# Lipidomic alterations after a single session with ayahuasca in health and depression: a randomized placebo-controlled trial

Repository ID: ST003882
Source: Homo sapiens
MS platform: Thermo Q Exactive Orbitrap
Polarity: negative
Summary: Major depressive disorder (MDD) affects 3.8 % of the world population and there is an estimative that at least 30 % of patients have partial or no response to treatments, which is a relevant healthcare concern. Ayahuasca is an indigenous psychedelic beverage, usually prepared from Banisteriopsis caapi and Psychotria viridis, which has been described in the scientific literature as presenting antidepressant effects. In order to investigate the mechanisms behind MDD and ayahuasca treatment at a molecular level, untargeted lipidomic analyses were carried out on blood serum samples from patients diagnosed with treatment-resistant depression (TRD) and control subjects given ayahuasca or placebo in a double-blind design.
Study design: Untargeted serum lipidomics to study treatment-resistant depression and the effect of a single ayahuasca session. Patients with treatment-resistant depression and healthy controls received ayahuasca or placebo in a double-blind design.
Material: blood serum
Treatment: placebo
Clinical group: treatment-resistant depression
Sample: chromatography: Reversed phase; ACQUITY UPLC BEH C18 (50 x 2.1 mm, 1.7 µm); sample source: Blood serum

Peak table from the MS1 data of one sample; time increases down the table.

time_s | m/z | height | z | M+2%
804 | 205.9620 | 2.4e5 | - | -
804 | 412.9501 | 2.1e5 | - | -
804 | 860.9925 | 1.8e5 | - | -
804 | 452.9398 | 1.5e5 | - | -
804 | 144.1110 | 1.3e5 | - | -
805 | 462.9687 | 3.3e5 | - | -
805 | 189.0072 | 2.7e5 | - | -
805 | 498.9660 | 2.7e5 | - | -
805 | 412.8962 | 2.5e5 | - | -
805 | 617.9587 | 2.5e5 | - | -
805 | 832.9122 | 2.3e5 | - | -
806 | 830.9205 | 3.1e5 | - | -
806 | 750.9080 | 2.8e5 | - | -
806 | 226.1450 | 2.3e5 | - | -
806 | 188.9718 | 1.9e5 | - | -
806 | 211.1336 | 1.8e5 | - | -
806 | 623.9751 | 1.7e5 | - | -
806 | 461.0056 | 1.7e5 | - | -
806 | 734.9344 | 1.7e5 | - | -
806 | 507.0433 | 1.2e5 | - | -
806 | 509.0049 | 3.7e5 | - | -
806 | 590.9389 | 3.6e5 | - | -
806 | 575.9535 | 3.3e5 | - | -
806 | 351.0160 | 3.3e5 | - | -
806 | 492.9606 | 2.9e5 | - | -
806 | 301.0022 | 2.9e5 | - | -
806 | 188.0104 | 2.7e5 | - | -
806 | 255.9490 | 2.6e5 | - | -
806 | 346.9964 | 2.6e5 | - | -
806 | 425.0401 | 2.5e5 | - | -
806 | 198.1134 | 2.4e5 | - | -
806 | 516.9512 | 2.3e5 | - | -
806 | 658.9522 | 1.9e5 | - | -
806 | 375.1658 | 1.7e5 | - | -
806 | 377.9883 | 1.7e5 | - | -
806 | 382.9813 | 1.4e5 | - | -
807 | 502.9880 | 3.5e5 | - | -
807 | 421.0510 | 2.9e5 | - | -
807 | 362.0156 | 2.5e5 | - | -
807 | 232.9787 | 2.2e5 | - | -
807 | 220.0106 | 1.8e5 | - | -
808 | 536.9740 | 3.7e5 | - | -
808 | 552.9702 | 3.4e5 | - | -
808 | 276.9311 | 3.2e5 | - | -
808 | 738.9582 | 3.0e5 | - | -
808 | 748.9191 | 3.0e5 | - | -
808 | 657.9576 | 3.0e5 | - | -
808 | 542.9913 | 2.9e5 | - | -
808 | 217.0755 | 2.8e5 | - | -
808 | 380.0049 | 2.4e5 | - | -
808 | 584.9916 | 2.4e5 | - | -
808 | 220.9809 | 2.2e5 | - | -
808 | 634.9729 | 1.9e5 | - | -
808 | 630.9584 | 1.8e5 | - | -
809 | 610.9949 | 3.7e5 | - | -
809 | 814.9439 | 3.2e5 | - | -
809 | 618.9772 | 3.0e5 | - | -
809 | 234.9756 | 2.6e5 | - | -
809 | 229.1439 | 1.5e5 | - | -
809 | 636.9747 | 3.6e5 | - | -
809 | 219.9990 | 3.5e5 | - | -
809 | 763.0122 | 2.7e5 | - | -
809 | 157.0355 | 2.5e5 | - | -
809 | 572.9418 | 1.9e5 | - | -
810 | 345.0343 | 3.1e5 | - | -
810 | 357.1917 | 2.3e5 | - | -
810 | 583.0294 | 2.2e5 | - | -
810 | 473.2749 | 1.9e5 | - | -
810 | 359.2081 | 1.8e5 | - | -
810 | 459.2597 | 1.6e5 | - | -
810 | 666.9942 | 1.5e5 | - | -
811 | 376.9872 | 3.2e5 | - | -
811 | 659.5499 | 3.2e5 | - | -
811 | 492.2449 | 2.8e5 | - | -
811 | 168.0301 | 2.0e5 | - | -
811 | 423.1792 | 1.8e5 | - | -
811 | 433.2441 | 1.7e5 | - | -
811 | 451.0435 | 1.6e5 | - | -
811 | 452.2135 | 1.5e5 | - | -
811 | 508.3567 | 1.4e5 | - | -
811 | 257.0518 | 2.7e5 | - | -
811 | 375.2022 | 2.3e5 | - | -
811 | 145.0868 | 1.7e5 | - | -
811 | 201.1020 | 1.3e5 | - | -
812 | 312.1718 | 3.3e5 | - | -
812 | 445.2435 | 2.4e5 | - | -
812 | 429.2129 | 2.3e5 | - | -
812 | 409.1633 | 2.3e5 | - | -
812 | 467.2050 | 2.1e5 | - | -
812 | 450.1977 | 2.0e5 | - | -
812 | 838.9977 | 1.9e5 | - | -
812 | 508.2397 | 1.8e5 | - | -
812 | 461.2755 | 1.6e5 | - | -
812 | 389.2180 | 1.6e5 | - | -
812 | 229.1077 | 1.4e5 | - | -
812 | 287.1139 | 1.3e5 | - | -
812 | 283.1550 | 1.2e5 | - | -
813 | 534.9859 | 2.1e5 | - | -
813 | 489.2704 | 1.9e5 | - | -
813 | 327.1807 | 1.8e5 | - | -
813 | 473.2388 | 1.8e5 | - | -
813 | 468.3069 | 1.6e5 | - | -
813 | 467.2876 | 1.4e5 | - | -
814 | 331.1398 | 2.9e5 | - | -
814 | 371.2072 | 2.6e5 | - | -
814 | 475.2547 | 1.9e5 | - | -
814 | 220.0104 | 1.7e5 | - | -
814 | 225.1133 | 1.7e5 | - | -
814 | 403.1966 | 1.6e5 | - | -
814 | 630.9574 | 1.5e5 | - | -
814 | 375.2385 | 1.3e5 | - | -
814 | 197.0821 | 1.0e5 | - | -
815 | 415.2335 | 3.1e5 | - | -
815 | 367.0288 | 9.6e4 | - | -
816 | 189.9795 | 2.7e5 | - | -
816 | 433.2078 | 2.2e5 | - | -
816 | 391.1978 | 1.5e5 | - | -
816 | 379.1974 | 1.3e5 | - | -
817 | 275.1498 | 1.6e5 | - | -
817 | 422.9349 | 1.3e5 | - | -
817 | 457.2801 | 1.2e5 | - | -
817 | 503.2860 | 1.8e5 | - | -
817 | 158.1266 | 1.5e5 | - | -
817 | 501.2706 | 1.4e5 | - | -
817 | 163.0399 | 1.1e5 | - | -
817 | 594.3121 | 1.1e5 | - | -
817 | 255.1235 | 9.8e4 | - | -
818 | 141.0111 | 3.3e5 | - | -
818 | 525.2475 | 1.8e5 | - | -
818 | 141.0614 | 1.8e5 | - | -
818 | 429.2489 | 1.5e5 | - | -
818 | 502.0280 | 1.2e5 | - | -
819 | 173.1180 | 2.4e5 | - | -
819 | 117.0557 | 1.6e5 | - | -
819 | 217.0756 | 1.2e5 | - | -
820 | 136.8629 | 2.5e5 | - | -
820 | 785.0065 | 1.4e5 | - | -
820 | 129.9757 | 9.7e4 | - | -
820 | 339.3264 | 8.3e4 | - | -
820 | 125.8998 | 2.4e5 | - | -
820 | 199.0527 | 1.0e5 | - | -
821 | 141.0121 | 2.5e5 | - | -
821 | 289.1290 | 1.2e5 | - | -
821 | 361.9795 | 1.1e5 | - | -
822 | 141.0113 | 3.2e5 | - | -
822 | 217.0331 | 9.5e4 | - | -
822 | 224.0232 | 1.4e5 | - | -
822 | 103.0400 | 8.0e4 | - | -
823 | 173.0817 | 2.4e5 | - | -
823 | 174.0018 | 2.2e5 | - | -
823 | 188.0050 | 1.1e5 | - | -
823 | 185.0275 | 8.1e4 | - | -
823 | 243.1964 | 7.8e4 | - | -
823 | 167.0713 | 7.5e4 | - | -
824 | 247.0134 | 2.3e5 | - | -
824 | 171.0273 | 1.5e5 | - | -
824 | 467.2876 | 6.4e4 | - | -
824 | 341.1963 | 6.4e4 | - | -
825 | 819.5925 | 8.0e4 | - | -
825 | 117.0193 | 3.3e5 | - | -
825 | 352.9171 | 3.0e5 | - | -
825 | 434.9197 | 2.4e5 | - | -
825 | 197.9630 | 1.6e5 | - | -
825 | 149.0606 | 8.7e4 | - | -
825 | 267.2328 | 7.3e4 | - | -
826 | 358.9340 | 3.4e5 | - | -
826 | 178.9631 | 3.2e5 | - | -
826 | 282.9479 | 2.0e5 | - | -
826 | 440.9370 | 1.5e5 | - | -
826 | 516.9226 | 1.2e5 | - | -
826 | 260.9536 | 1.0e5 | - | -
826 | 260.8734 | 9.9e4 | - | -
826 | 433.2073 | 7.1e4 | - | -
827 | 178.9505 | 1.5e5 | - | -
827 | 371.2073 | 8.9e4 | - | -
827 | 177.0556 | 7.7e4 | - | -
827 | 180.0301 | 6.1e4 | - | -
828 | 221.8002 | 1.2e5 | - | -
828 | 374.9081 | 9.8e4 | - | -
828 | 216.9093 | 8.8e4 | - | -
828 | 119.0350 | 7.7e4 | - | -
828 | 182.0458 | 6.3e4 | - | -
828 | 271.1914 | 6.0e4 | - | -
828 | 148.9700 | 1.9e5 | - | -
828 | 213.0156 | 9.8e4 | - | -
829 | 213.0769 | 8.9e4 | - | -
830 | 147.9629 | 1.1e5 | - | -
830 | 201.1495 | 5.7e4 | - | -
831 | 225.7958 | 8.4e4 | - | -
831 | 229.1805 | 6.7e4 | - | -
831 | 140.9724 | 6.3e4 | - | -
831 | 289.1293 | 6.0e4 | - | -
832 | 167.0713 | 5.9e4 | - | -
832 | 405.2858 | 5.8e4 | - | -
833 | 227.0527 | 8.7e4 | - | -
834 | 139.0764 | 6.6e4 | - | -
834 | 341.2694 | 6.3e4 | - | -
837 | 396.9305 | 7.7e4 | - | -
